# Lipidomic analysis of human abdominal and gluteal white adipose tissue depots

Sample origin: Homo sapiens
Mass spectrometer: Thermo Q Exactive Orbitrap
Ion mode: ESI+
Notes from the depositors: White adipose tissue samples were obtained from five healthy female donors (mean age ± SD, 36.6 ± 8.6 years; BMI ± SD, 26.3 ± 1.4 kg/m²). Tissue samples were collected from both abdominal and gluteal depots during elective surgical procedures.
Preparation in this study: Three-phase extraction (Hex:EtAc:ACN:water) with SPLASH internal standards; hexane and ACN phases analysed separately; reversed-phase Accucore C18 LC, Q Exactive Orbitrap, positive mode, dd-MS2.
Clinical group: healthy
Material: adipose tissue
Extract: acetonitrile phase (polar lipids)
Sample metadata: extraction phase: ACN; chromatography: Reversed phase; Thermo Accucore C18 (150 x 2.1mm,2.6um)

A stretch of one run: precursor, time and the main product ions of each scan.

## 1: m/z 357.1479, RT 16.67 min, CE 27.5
- 54.994 | 2
- 57.071 | 3
- 58.984 | 2
- 69.071 | 2
- 71.086 | 2
- 88.979 | 3
- 89.060 | 2
- 90.977 | 22
- 96.965 | 7
- 157.013 | 3
- 173.079 | 3
- 203.181 | 2
- 216.146 | 2
- 220.935 | 10
- 245.079 | 2
- 262.898 | 2
- 325.884 | 2
- 342.234 | 2
- 357.148 | 100

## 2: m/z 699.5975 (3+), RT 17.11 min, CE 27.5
- 147.048 | 33
- 149.045 | 16
- 165.058 | 17
- 167.056 | 31
- 177.022 | 24
- 209.103 | 20
- 216.923 | 45
- 221.085 | 21
- 225.043 | 58
- 226.043 | 27
- 226.952 | 26
- 239.096 | 100
- 240.096 | 31
- 295.104 | 33
- 296.105 | 20
- 299.063 | 46
- 300.063 | 31
- 313.114 | 18
- 357.283 | 19
- 370.124 | 16
- 429.305 | 77
- 538.495 | 18

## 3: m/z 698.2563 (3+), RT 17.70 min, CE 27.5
- 149.045 | 10
- 167.056 | 23
- 209.103 | 11
- 221.085 | 18
- 225.043 | 71
- 239.095 | 100
- 281.142 | 17
- 285.101 | 10
- 295.104 | 32
- 299.062 | 43
- 300.896 | 4
- 313.113 | 10
- 341.110 | 6
- 355.070 | 4
- 359.119 | 5
- 369.123 | 19
- 383.315 | 5
- 411.348 | 6
- 425.327 | 11
- 425.362 | 5
- 551.506 | 7
- 679.681 | 8

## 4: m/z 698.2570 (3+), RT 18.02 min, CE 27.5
- 149.045 | 10
- 167.056 | 21
- 209.103 | 11
- 221.085 | 12
- 225.043 | 62
- 227.023 | 4
- 239.096 | 100
- 281.051 | 4
- 281.143 | 14
- 285.101 | 14
- 295.104 | 34
- 299.062 | 43
- 300.897 | 3
- 313.114 | 11
- 341.109 | 8
- 355.071 | 6
- 355.162 | 5
- 369.123 | 28
- 383.316 | 7
- 425.328 | 14
- 429.181 | 4
- 551.506 | 6

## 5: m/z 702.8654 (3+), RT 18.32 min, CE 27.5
- 158.964 | 15
- 226.952 | 100
- 294.940 | 6
- 362.927 | 14

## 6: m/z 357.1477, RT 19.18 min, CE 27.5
- 57.071 | 3
- 60.092 | 2
- 86.887 | 2
- 90.061 | 2
- 90.977 | 10
- 95.086 | 3
- 96.965 | 5
- 166.095 | 2
- 191.782 | 2
- 220.935 | 8
- 320.048 | 2
- 342.749 | 2
- 348.309 | 2
- 357.148 | 100

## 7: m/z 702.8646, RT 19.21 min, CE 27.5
- 89.060 | 9
- 90.977 | 14
- 96.964 | 4
- 133.086 | 7
- 158.964 | 23
- 226.952 | 100
- 362.927 | 4

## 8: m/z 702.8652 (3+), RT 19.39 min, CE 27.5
- 158.964 | 14
- 177.112 | 4
- 226.952 | 100
- 294.939 | 5
- 362.927 | 16

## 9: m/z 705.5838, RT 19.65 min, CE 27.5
- 71.086 | 1
- 96.963 | 2
- 184.074 | 1
- 453.303 | 1
- 543.458 | 1
- 705.584 | 100

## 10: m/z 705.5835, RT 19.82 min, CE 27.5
- 90.977 | 1
- 96.963 | 2
- 184.074 | 1
- 226.016 | 1
- 453.223 | 1
- 453.303 | 1
- 597.384 | 1
- 649.483 | 1
- 705.584 | 100

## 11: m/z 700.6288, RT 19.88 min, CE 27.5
- 55.019 | 26
- 57.071 | 6
- 71.086 | 6
- 73.029 | 22
- 89.006 | 23
- 90.977 | 4
- 91.058 | 5
- 96.965 | 19
- 105.001 | 5
- 107.017 | 6
- 115.022 | 26
- 133.086 | 5
- 143.016 | 100
- 161.027 | 11
- 167.056 | 8
- 203.074 | 22
- 225.043 | 11
- 239.095 | 16
- 240.095 | 4
- 241.092 | 5
- 299.061 | 6
- 371.164 | 5

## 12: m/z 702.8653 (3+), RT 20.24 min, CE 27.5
- 158.964 | 15
- 226.952 | 100
- 294.940 | 5
- 362.927 | 15

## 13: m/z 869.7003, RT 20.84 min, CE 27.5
- 71.973 | 37
- 81.071 | 47
- 83.086 | 41
- 90.977 | 49
- 96.963 | 100
- 152.071 | 34
- 154.076 | 32
- 158.964 | 45
- 226.951 | 45
- 293.209 | 65
- 319.226 | 92
- 401.478 | 37
- 407.654 | 35
- 554.597 | 43
- 573.885 | 47
- 613.481 | 81
- 620.350 | 38
- 641.513 | 36
- 652.545 | 45
- 792.831 | 39
- 866.592 | 42

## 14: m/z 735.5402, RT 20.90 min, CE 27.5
- 60.998 | 1
- 71.086 | 1
- 75.906 | 1
- 79.102 | 1
- 80.992 | 1
- 81.066 | 2
- 83.948 | 1
- 90.977 | 1
- 96.962 | 5
- 96.965 | 5
- 133.895 | 1
- 184.073 | 6
- 229.187 | 1
- 242.925 | 1
- 256.281 | 1
- 288.206 | 1
- 318.270 | 1
- 400.227 | 1
- 413.376 | 1
- 467.176 | 1
- 645.850 | 1
- 735.541 | 100

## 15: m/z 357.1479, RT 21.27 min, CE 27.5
- 53.074 | 2
- 57.071 | 3
- 71.086 | 2
- 81.937 | 2
- 84.903 | 2
- 90.977 | 9
- 94.076 | 1
- 95.086 | 2
- 96.963 | 5
- 152.965 | 2
- 170.963 | 2
- 173.079 | 2
- 220.935 | 7
- 254.211 | 2
- 302.257 | 2
- 325.757 | 2
- 346.832 | 2
- 357.148 | 100

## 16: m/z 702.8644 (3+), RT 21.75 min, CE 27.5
- 158.964 | 15
- 226.952 | 100
- 294.940 | 6
- 362.927 | 14
- 430.914 | 3

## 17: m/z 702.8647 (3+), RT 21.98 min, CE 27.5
- 158.964 | 15
- 226.952 | 100
- 294.939 | 6
- 362.927 | 15

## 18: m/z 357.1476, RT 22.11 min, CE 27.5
- 57.071 | 3
- 58.011 | 2
- 62.983 | 2
- 71.086 | 2
- 84.978 | 2
- 90.977 | 7
- 95.086 | 4
- 96.963 | 5
- 119.086 | 2
- 129.055 | 3
- 152.075 | 2
- 155.045 | 2
- 168.798 | 2
- 173.078 | 2
- 220.935 | 6
- 227.178 | 2
- 235.801 | 2
- 237.968 | 2
- 357.148 | 100

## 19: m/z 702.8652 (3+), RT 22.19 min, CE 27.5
- 158.964 | 13
- 226.952 | 100
- 294.939 | 6
- 362.927 | 15

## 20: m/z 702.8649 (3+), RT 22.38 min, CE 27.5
- 158.964 | 15
- 226.952 | 100
- 294.940 | 7
- 362.927 | 14
- 430.916 | 4

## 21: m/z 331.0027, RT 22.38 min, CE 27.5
- 80.949 | 7
- 98.985 | 100
- 116.995 | 4
- 159.042 | 34
- 174.993 | 4
- 176.989 | 7

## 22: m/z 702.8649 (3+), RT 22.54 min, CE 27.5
- 158.964 | 13
- 226.952 | 100
- 294.940 | 6
- 362.927 | 15

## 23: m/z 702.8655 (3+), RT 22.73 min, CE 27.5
- 158.964 | 13
- 226.952 | 100
- 294.939 | 4
- 362.927 | 15

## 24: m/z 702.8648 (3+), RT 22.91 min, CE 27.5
- 158.964 | 12
- 226.952 | 100
- 294.940 | 5
- 362.927 | 16
- 430.915 | 3

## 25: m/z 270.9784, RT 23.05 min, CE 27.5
- 135.003 | 100

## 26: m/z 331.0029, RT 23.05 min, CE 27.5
- 66.006 | 8
- 66.008 | 4
- 80.949 | 5
- 98.985 | 100
- 159.042 | 29
- 174.992 | 4
- 176.990 | 9

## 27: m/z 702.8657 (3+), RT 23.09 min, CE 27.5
- 158.965 | 12
- 226.952 | 100
- 294.940 | 5
- 362.927 | 15

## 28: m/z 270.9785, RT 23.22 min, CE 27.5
- 95.086 | 3
- 135.003 | 100
- 254.113 | 3

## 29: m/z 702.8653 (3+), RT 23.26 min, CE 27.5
- 158.964 | 11
- 226.952 | 100
- 294.939 | 5
- 362.927 | 14

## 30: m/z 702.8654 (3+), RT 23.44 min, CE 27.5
- 158.965 | 13
- 226.952 | 100
- 294.939 | 5
- 362.927 | 16
- 430.915 | 4

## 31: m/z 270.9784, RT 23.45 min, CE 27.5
- 95.086 | 3
- 135.003 | 100
- 254.113 | 4

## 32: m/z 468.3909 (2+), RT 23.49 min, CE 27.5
- 71.086 | 10
- 80.949 | 14
- 85.102 | 10
- 89.060 | 91
- 90.977 | 11
- 96.962 | 11
- 96.966 | 9
- 99.117 | 5
- 107.071 | 5
- 120.988 | 4
- 128.954 | 18
- 133.086 | 100
- 149.118 | 15
- 151.097 | 4
- 177.112 | 30
- 195.123 | 4
- 206.894 | 7
- 216.923 | 11
- 217.107 | 4
- 239.150 | 8
- 283.176 | 40
- 389.218 | 4

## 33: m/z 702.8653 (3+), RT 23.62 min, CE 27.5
- 158.964 | 12
- 226.952 | 100
- 294.939 | 5
- 362.927 | 14

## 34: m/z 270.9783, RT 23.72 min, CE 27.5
- 95.086 | 3
- 135.003 | 100

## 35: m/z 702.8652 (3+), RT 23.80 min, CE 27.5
- 158.964 | 12
- 177.113 | 4
- 226.952 | 100
- 294.940 | 4
- 362.927 | 14

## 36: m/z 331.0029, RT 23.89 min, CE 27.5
- 80.948 | 6
- 98.985 | 100
- 159.042 | 32
- 174.993 | 4
- 176.989 | 9

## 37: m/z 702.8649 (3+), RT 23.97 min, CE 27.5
- 158.964 | 12
- 226.952 | 100
- 294.940 | 5
- 362.927 | 15
- 430.915 | 4

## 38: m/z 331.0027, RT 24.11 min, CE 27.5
- 80.948 | 6
- 96.964 | 5
- 98.985 | 100
- 116.995 | 3
- 159.042 | 33
- 174.993 | 5
- 176.990 | 8

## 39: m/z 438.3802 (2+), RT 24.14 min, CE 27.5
- 65.778 | 22
- 65.780 | 7
- 71.086 | 7
- 80.949 | 19
- 85.102 | 5
- 89.060 | 79
- 90.977 | 25
- 96.963 | 12
- 98.920 | 4
- 107.071 | 7
- 107.967 | 14
- 133.086 | 100
- 149.117 | 15
- 151.097 | 8
- 158.964 | 13
- 177.113 | 17
- 195.123 | 6
- 216.923 | 23
- 226.952 | 6
- 227.201 | 5
- 239.149 | 72
- 371.163 | 5

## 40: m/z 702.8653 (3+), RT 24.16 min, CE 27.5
- 158.964 | 12
- 226.952 | 100
- 294.940 | 5
- 362.927 | 16

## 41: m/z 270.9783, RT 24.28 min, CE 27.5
- 135.003 | 100

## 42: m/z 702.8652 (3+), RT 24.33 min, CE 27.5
- 158.964 | 13
- 226.952 | 100
- 294.940 | 6
- 362.927 | 18

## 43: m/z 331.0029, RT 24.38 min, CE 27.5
- 80.948 | 4
- 96.963 | 4
- 98.985 | 100
- 159.042 | 32
- 174.993 | 4
- 176.990 | 8

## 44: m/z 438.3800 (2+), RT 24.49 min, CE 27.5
- 65.778 | 28
- 71.086 | 5
- 80.949 | 34
- 89.060 | 84
- 90.977 | 25
- 96.962 | 5
- 96.966 | 4
- 98.919 | 5
- 107.071 | 7
- 107.967 | 20
- 133.086 | 100
- 149.118 | 11
- 151.097 | 14
- 158.964 | 19
- 175.955 | 4
- 177.113 | 14
- 195.123 | 9
- 216.923 | 22
- 226.952 | 6
- 227.201 | 5
- 239.149 | 73
- 243.943 | 4

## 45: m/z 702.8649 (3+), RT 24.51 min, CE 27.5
- 158.964 | 13
- 226.952 | 100
- 294.940 | 5
- 362.927 | 15

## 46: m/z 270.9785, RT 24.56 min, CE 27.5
- 81.071 | 4
- 95.086 | 4
- 135.003 | 100
- 254.113 | 3

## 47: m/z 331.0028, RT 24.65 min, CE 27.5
- 80.949 | 5
- 98.985 | 100
- 116.995 | 3
- 159.042 | 35
- 174.993 | 4
- 176.990 | 10

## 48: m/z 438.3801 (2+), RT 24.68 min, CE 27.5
- 65.778 | 7
- 65.779 | 21
- 71.086 | 8
- 80.949 | 30
- 89.060 | 69
- 90.977 | 25
- 96.964 | 11
- 98.920 | 5
- 107.071 | 9
- 107.967 | 15
- 133.086 | 100
- 149.118 | 15
- 151.097 | 12
- 158.964 | 16
- 177.113 | 15
- 195.123 | 6
- 216.923 | 21
- 226.952 | 4
- 227.201 | 8
- 234.894 | 3
- 239.149 | 76
- 243.942 | 6

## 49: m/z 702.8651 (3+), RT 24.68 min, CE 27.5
- 158.964 | 15
- 226.952 | 100
- 294.939 | 5
- 362.927 | 16

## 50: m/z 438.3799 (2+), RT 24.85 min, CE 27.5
- 65.683 | 13
- 65.685 | 15
- 71.086 | 7
- 80.949 | 20
- 89.060 | 79
- 90.977 | 20
- 96.963 | 9
- 98.919 | 5
- 107.071 | 5
- 107.967 | 14
- 133.086 | 100
- 149.118 | 9
- 151.097 | 11
- 158.965 | 14
- 177.113 | 17
- 195.123 | 8
- 216.923 | 19
- 226.952 | 6
- 227.201 | 4
- 239.149 | 79
- 243.942 | 7
- 371.164 | 6

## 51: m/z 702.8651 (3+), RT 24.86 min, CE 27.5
- 158.965 | 12
- 226.952 | 100
- 294.940 | 5
- 362.927 | 14

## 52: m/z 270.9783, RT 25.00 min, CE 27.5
- 135.003 | 100

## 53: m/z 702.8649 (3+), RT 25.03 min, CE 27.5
- 158.964 | 14
- 226.952 | 100
- 294.940 | 5
- 362.927 | 15

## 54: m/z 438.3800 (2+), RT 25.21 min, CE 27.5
- 65.684 | 31
- 71.086 | 7
- 80.949 | 28
- 85.102 | 4
- 89.060 | 88
- 90.977 | 18
- 96.964 | 14
- 98.920 | 8
- 107.071 | 12
- 107.967 | 17
- 133.086 | 100
- 149.118 | 14
- 151.097 | 13
- 158.964 | 13
- 177.113 | 17
- 195.123 | 10
- 216.923 | 22
- 226.952 | 7
- 227.201 | 5
- 234.894 | 4
- 239.149 | 78
- 243.942 | 4

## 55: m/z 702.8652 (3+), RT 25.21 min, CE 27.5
- 158.964 | 12
- 226.952 | 100
- 294.940 | 5
- 362.927 | 16
- 430.914 | 3

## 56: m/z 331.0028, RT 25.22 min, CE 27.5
- 80.949 | 7
- 96.964 | 5
- 98.985 | 100
- 159.042 | 28
- 174.993 | 4
- 176.990 | 7

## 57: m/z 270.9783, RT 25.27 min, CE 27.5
- 95.086 | 3
- 135.003 | 100

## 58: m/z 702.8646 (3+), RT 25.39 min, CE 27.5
- 158.964 | 14
- 226.952 | 100
- 294.939 | 4
- 362.927 | 14

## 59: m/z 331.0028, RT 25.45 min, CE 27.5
- 80.949 | 7
- 96.963 | 4
- 98.985 | 100
- 100.989 | 4
- 116.995 | 3
- 159.042 | 30
- 174.993 | 4
- 176.990 | 8

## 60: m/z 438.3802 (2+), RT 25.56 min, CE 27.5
- 65.684 | 37
- 71.086 | 7
- 80.949 | 34
- 85.102 | 5
- 89.060 | 86
- 90.977 | 28
- 96.963 | 15
- 98.920 | 4
- 107.071 | 7
- 107.967 | 17
- 133.086 | 100
- 149.118 | 16
- 151.097 | 11
- 158.964 | 16
- 175.955 | 4
- 177.113 | 16
- 195.123 | 8
- 216.923 | 24
- 226.952 | 9
- 227.202 | 6
- 239.149 | 80
- 371.163 | 6
